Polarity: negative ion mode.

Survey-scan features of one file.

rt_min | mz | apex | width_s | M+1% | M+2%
13.79 | 167.971 | 5.1e0 | 8 | - | -
13.81 | 174.866 | 1.4e1 | 5 | - | -
13.81 | 101.931 | 1.1e1 | 8 | - | -
13.84 | 127.927 | 4.1e0 | 8 | - | -
13.88 | 140.903 | 1.5e1 | 7 | - | -
13.88 | 142.884 | 1.4e1 | 9 | - | -
13.88 | 169.877 | 1.1e1 | 7 | - | -
13.88 | 293.182 | 5.1e0 | 7 | - | -
13.93 | 161.895 | 1.3e1 | 13 | - | -
13.93 | 325.185 | 6.1e0 | 7 | - | -
13.93 | 270.864 | 5.1e0 | 11 | - | -
13.94 | 485.286 | 2.2e1 | 14 | - | -
13.94 | 134.893 | 1.4e1 | 23 | - | -
13.94 | 102.935 | 1.3e1 | 19 | - | -
13.94 | 136.894 | 1.1e1 | 13 | - | -
13.94 | 163.890 | 7.2e0 | 6 | - | -
13.94 | 143.892 | 7.1e0 | 8 | - | -
13.98 | 826.569 | 1.2e1 | 5 | - | -
13.98 | 178.845 | 1.1e1 | 11 | - | -
13.99 | 202.889 | 1.2e1 | 10 | - | -
14.01 | 125.926 | 1.3e1 | 11 | - | -
14.01 | 114.937 | 6.1e0 | 11 | - | -
14.01 | 200.852 | 4.8e0 | 9 | - | -
14.03 | 159.892 | 2.0e1 | 12 | - | -
14.03 | 142.884 | 1.6e1 | 11 | - | -
14.05 | 190.883 | 5.0e0 | 8 | - | -
14.06 | 113.924 | 1.0e1 | 8 | - | -
14.08 | 189.856 | 8.1e0 | 10 | - | -
14.10 | 137.008 | 8.1e0 | 12 | - | -
14.10 | 260.828 | 7.1e0 | 7 | - | -
14.11 | 161.892 | 1.9e1 | 14 | - | -
14.11 | 118.927 | 1.7e1 | 8 | - | -
14.11 | 201.896 | 7.1e0 | 9 | - | -
14.11 | 127.930 | 5.1e0 | 8 | - | -
14.13 | 160.894 | 2.4e1 | 23 | - | -
14.13 | 117.926 | 1.8e1 | 19 | - | -
14.13 | 172.959 | 5.1e0 | 8 | - | -
14.15 | 112.984 | 1.9e1 | 12 | - | -
14.16 | 156.895 | 1.8e1 | 34 | - | -
14.18 | 143.898 | 8.1e0 | 12 | - | -
14.18 | 789.200 | 4.1e0 | 6 | - | -
14.20 | 176.854 | 1.3e1 | 13 | - | -
14.20 | 202.885 | 8.1e0 | 8 | - | -
14.20 | 766.484 | 3.0e0 | 8 | - | -
14.22 | 981.572 | 1.0e1 | 15 | - | -
14.22 | 242.864 | 7.1e0 | 8 | - | -
14.23 | 159.897 | 2.5e1 | 6 | - | -
14.23 | 199.851 | 1.1e1 | 10 | - | -
14.23 | 714.189 | 6.1e0 | 10 | - | -
14.25 | 112.988 | 1.4e1 | 9 | - | -
14.27 | 134.897 | 2.0e1 | 6 | - | -
14.27 | 353.197 | 9.1e0 | 7 | - | -
14.30 | 713.171 | 1.5e1 | 4 | - | -
14.30 | 163.885 | 6.1e0 | 8 | - | -
14.32 | 164.890 | 1.7e1 | 10 | - | -
14.32 | 123.904 | 6.1e0 | 14 | - | -
14.34 | 159.893 | 2.3e1 | 21 | - | -
14.34 | 826.550 | 1.2e1 | 10 | - | -
14.34 | 136.895 | 1.0e1 | 26 | - | -
14.35 | 297.242 | 7.1e0 | 5 | - | -
14.35 | 190.884 | 6.1e0 | 9 | - | -
14.35 | 134.867 | 5.5e0 | 13 | - | -
14.35 | 593.156 | 4.1e0 | 7 | - | -
14.37 | 823.541 | 1.3e1 | 5 | - | -
14.39 | 164.895 | 2.0e1 | 16 | - | -
14.40 | 293.181 | 1.1e1 | 3 | - | -
14.40 | 148.902 | 7.1e0 | 4 | - | -
14.42 | 270.870 | 5.1e0 | 8 | - | -
14.44 | 232.917 | 4.1e0 | 6 | - | -
14.44 | 909.512 | 4.1e0 | 10 | - | -
14.45 | 925.228 | 1.7e1 | 7 | - | -
14.45 | 178.845 | 1.4e1 | 10 | - | -
14.47 | 164.889 | 1.4e1 | 6 | - | -
14.47 | 143.897 | 1.2e1 | 7 | - | -
14.47 | 144.925 | 9.1e0 | 10 | - | -
14.47 | 158.939 | 5.1e0 | 6 | - | -
14.49 | 122.970 | 2.4e1 | 31 | - | -
14.51 | 117.928 | 2.2e1 | 18 | - | -
14.51 | 238.865 | 9.1e0 | 17 | - | -
14.51 | 123.904 | 7.1e0 | 8 | - | -
14.51 | 137.013 | 6.1e0 | 7 | - | -
14.51 | 113.929 | 5.8e0 | 6 | - | -
14.52 | 169.879 | 9.1e0 | 12 | - | -
14.54 | 112.985 | 2.0e1 | 13 | - | -
14.54 | 486.290 | 6.8e0 | 4 | - | -
14.54 | 132.923 | 4.1e0 | 7 | - | -
14.57 | 134.895 | 1.9e1 | 18 | - | -
14.57 | 174.863 | 1.2e1 | 14 | - | -
14.62 | 129.932 | 6.1e0 | 9 | - | -
14.64 | 125.927 | 1.3e1 | 7 | - | -
14.64 | 134.864 | 5.1e0 | 9 | - | -
14.69 | 164.895 | 1.9e1 | 10 | - | -
14.69 | 925.212 | 1.4e1 | 6 | - | -
14.69 | 102.936 | 1.2e1 | 13 | - | -
14.71 | 136.892 | 9.1e0 | 14 | - | -
14.71 | 750.470 | 8.1e0 | 12 | - | -
14.73 | 827.568 | 1.2e1 | 5 | - | -
14.73 | 240.858 | 7.7e0 | 10 | - | -
14.73 | 712.478 | 5.1e0 | 9 | - | -
14.74 | 148.903 | 5.1e0 | 12 | - | -
